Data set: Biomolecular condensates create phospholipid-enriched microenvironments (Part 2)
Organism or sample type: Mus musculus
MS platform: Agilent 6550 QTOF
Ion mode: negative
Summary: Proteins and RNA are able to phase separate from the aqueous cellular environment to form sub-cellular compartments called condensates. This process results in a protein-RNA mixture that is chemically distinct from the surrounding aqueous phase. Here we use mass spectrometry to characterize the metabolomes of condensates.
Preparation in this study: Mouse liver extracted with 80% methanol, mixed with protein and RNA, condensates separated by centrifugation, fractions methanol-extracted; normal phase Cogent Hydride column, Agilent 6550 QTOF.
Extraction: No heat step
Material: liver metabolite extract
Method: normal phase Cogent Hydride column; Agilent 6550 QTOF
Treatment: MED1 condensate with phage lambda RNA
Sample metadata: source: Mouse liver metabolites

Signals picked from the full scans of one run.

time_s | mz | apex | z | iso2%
709 | 123.969 | 1.2e5 | - | -
710 | 320.881 | 2.1e5 | - | -
710 | 318.885 | 9.7e4 | 1 | -
711 | 240.908 | 1.8e5 | - | -
712 | 122.970 | 2.4e6 | - | -
714 | 124.967 | 7.5e4 | - | -
717 | 286.911 | 5.7e4 | - | -
719 | 284.915 | 1.2e5 | - | -
721 | 144.976 | 5.1e4 | - | -
743 | 204.943 | 8.2e4 | - | -
746 | 203.946 | 5.7e4 | - | -
751 | 175.073 | 1.9e5 | - | -
752 | 157.062 | 6.8e4 | - | -
754 | 115.921 | 5.7e4 | - | -
759 | 391.009 | 1.5e5 | - | -
759 | 216.962 | 1.0e5 | - | -
761 | 202.946 | 3.9e5 | - | -
761 | 289.279 | 5.6e4 | - | -
765 | 201.950 | 7.6e4 | - | -
774 | 200.951 | 5.5e4 | - | -
779 | 369.061 | 1.8e5 | - | -
779 | 289.285 | 5.9e4 | - | -
787 | 333.040 | 6.3e4 | - | -
788 | 351.051 | 2.2e5 | - | -
816 | 289.292 | 6.3e4 | - | -
829 | 289.284 | 6.5e4 | - | -
854 | 262.069 | 8.3e4 | - | -
855 | 473.035 | 8.6e4 | - | -
857 | 340.001 | 4.8e4 | - | -
903 | 389.052 | 6.0e4 | - | -
937 | 273.073 | 1.1e5 | - | -
946 | 294.092 | 7.4e4 | - | -
952 | 291.152 | 1.6e6 | - | -
957 | 491.045 | 5.7e4 | - | -
958 | 292.088 | 4.6e6 | 1 | -
959 | 247.094 | 1.5e5 | - | -
967 | 289.294 | 6.9e4 | - | -
972 | 291.153 | 1.6e6 | - | -
1019 | 315.042 | 4.2e5 | 1 | -
1022 | 289.292 | 7.1e4 | - | -
1062 | 344.999 | 1.2e6 | - | -
1064 | 342.000 | 5.3e5 | - | -
1065 | 346.000 | 2.3e5 | - | -
1066 | 343.996 | 9.8e6 | - | -
1066 | 636.086 | 1.9e5 | 1 | -
1067 | 343.003 | 6.8e4 | - | -
1097 | 289.284 | 6.2e4 | - | -
1113 | 335.048 | 8.5e4 | - | -
1135 | 141.017 | 4.8e5 | - | -
1138 | 289.287 | 6.0e4 | - | -
1142 | 313.066 | 1.5e5 | - | -
1148 | 123.044 | 5.2e4 | - | -
1152 | 94.981 | 1.6e5 | - | -
1154 | 145.039 | 2.4e5 | - | -
1164 | 108.996 | 1.3e5 | - | -
1286 | 289.279 | 4.9e4 | - | -
1317 | 169.018 | 7.8e4 | - | -
1349 | 155.002 | 3.4e5 | - | -
1372 | 349.918 | 1.6e5 | - | -
1372 | 441.873 | 7.6e4 | - | -
1372 | 350.915 | 6.1e5 | 1 | -
1372 | 588.854 | 1.7e5 | - | -
1372 | 335.903 | 1.4e5 | - | -
1374 | 257.925 | 9.0e4 | - | -
1374 | 396.867 | 5.0e4 | 1 | -
1374 | 380.907 | 6.3e5 | 1 | 20
1374 | 336.899 | 5.5e5 | 1 | 17
1374 | 484.881 | 4.1e5 | - | -
1374 | 394.922 | 2.9e5 | - | -
1374 | 483.883 | 2.7e5 | - | -
1374 | 440.874 | 2.3e5 | - | -
1374 | 292.892 | 1.7e5 | - | -
1374 | 393.925 | 1.4e5 | - | -
1374 | 482.887 | 7.1e4 | - | -
1374 | 362.896 | 6.8e4 | - | -
1374 | 408.937 | 6.8e4 | - | -
1374 | 274.935 | 5.1e4 | - | -
1374 | 586.860 | 5.0e4 | - | -
1376 | 364.930 | 1.5e5 | - | -
1376 | 544.848 | 8.5e4 | 1 | 27
1376 | 260.919 | 7.5e4 | - | -
1376 | 259.921 | 7.4e4 | - | -
1376 | 290.948 | 5.6e4 | - | -
1376 | 273.937 | 5.3e4 | - | -
1376 | 272.937 | 2.5e5 | - | -
1376 | 497.899 | 7.4e4 | - | -
1377 | 258.922 | 3.5e5 | - | -
1377 | 379.910 | 3.1e5 | - | -
1377 | 485.880 | 1.6e5 | - | -
1377 | 439.877 | 1.1e5 | - | -
1377 | 498.896 | 1.1e5 | 1 | 30
1377 | 486.878 | 9.6e4 | - | -
1377 | 589.854 | 7.9e4 | - | -
1377 | 692.828 | 7.1e4 | 1 | 37
1377 | 562.858 | 6.5e4 | 1 | 28
1377 | 543.851 | 5.6e4 | - | -
1377 | 442.871 | 5.1e4 | - | -
1377 | 602.869 | 4.9e4 | - | -
1378 | 310.903 | 1.1e5 | - | -
1378 | 286.954 | 6.9e4 | - | -
1378 | 396.920 | 5.6e4 | - | -
1378 | 561.861 | 4.8e4 | - | -
1379 | 352.913 | 1.1e5 | - | -
1379 | 395.922 | 8.1e4 | - | -
1380 | 232.925 | 4.6e5 | - | -
1380 | 154.949 | 8.9e4 | - | -
1380 | 276.932 | 8.4e4 | - | -
1380 | 454.889 | 6.8e4 | - | -
1381 | 172.958 | 4.0e5 | - | -
1381 | 587.857 | 1.4e5 | - | -
1381 | 233.925 | 7.6e4 | - | -
1381 | 590.853 | 4.9e4 | 1 | -
1382 | 234.923 | 6.2e4 | - | -
1383 | 186.974 | 2.6e5 | - | -
1384 | 292.946 | 8.7e4 | - | -
1385 | 691.831 | 6.5e4 | - | -
1385 | 200.990 | 5.6e4 | - | -
1386 | 271.941 | 6.1e4 | - | -
1388 | 246.941 | 2.1e5 | - | -
1414 | 424.913 | 5.1e4 | - | -
1421 | 316.945 | 9.9e4 | 1 | -
1427 | 301.932 | 6.4e4 | - | -
1430 | 302.929 | 1.3e5 | - | -
1432 | 212.971 | 5.4e4 | - | -
1434 | 340.001 | 4.9e4 | - | -
1440 | 306.103 | 3.3e5 | - | -
1442 | 290.100 | 7.4e5 | - | -
1446 | 305.100 | 2.8e6 | - | -
1447 | 307.104 | 6.4e4 | - | -
1490 | 293.089 | 3.5e5 | - | -
1491 | 247.094 | 7.1e4 | - | -
1495 | 292.088 | 2.0e6 | - | -
1519 | 138.988 | 8.3e4 | - | -
1539 | 153.004 | 8.5e4 | - | -
1550 | 61.988 | 5.6e4 | - | -
1560 | 179.000 | 4.9e4 | - | -
1563 | 164.985 | 4.8e4 | - | -
1565 | 313.065 | 6.7e4 | 1 | -
1570 | 306.046 | 8.8e4 | - | -
1570 | 305.050 | 7.2e4 | - | -
1570 | 307.042 | 5.6e4 | - | -
1571 | 262.039 | 3.7e5 | - | -
1571 | 263.035 | 2.6e5 | 1 | 7
1571 | 261.042 | 2.4e5 | - | -
1571 | 141.017 | 2.2e5 | - | -
1571 | 260.046 | 7.7e4 | - | -
1571 | 149.025 | 5.8e4 | - | -
1572 | 218.032 | 4.8e5 | - | -
1572 | 219.028 | 4.1e5 | 1 | 10
1572 | 217.035 | 2.4e5 | - | -
1572 | 175.021 | 5.0e4 | - | -
1572 | 174.025 | 5.0e4 | - | -
1576 | 145.099 | 9.0e4 | - | -
1576 | 243.076 | 7.1e4 | - | -
1577 | 156.992 | 2.3e6 | 1 | 7
1577 | 352.945 | 8.8e4 | - | -
1577 | 254.969 | 6.4e4 | - | -
1577 | 366.996 | 5.7e4 | - | -
1577 | 450.922 | 5.7e4 | - | -
1584 | 329.040 | 1.8e5 | 1 | -
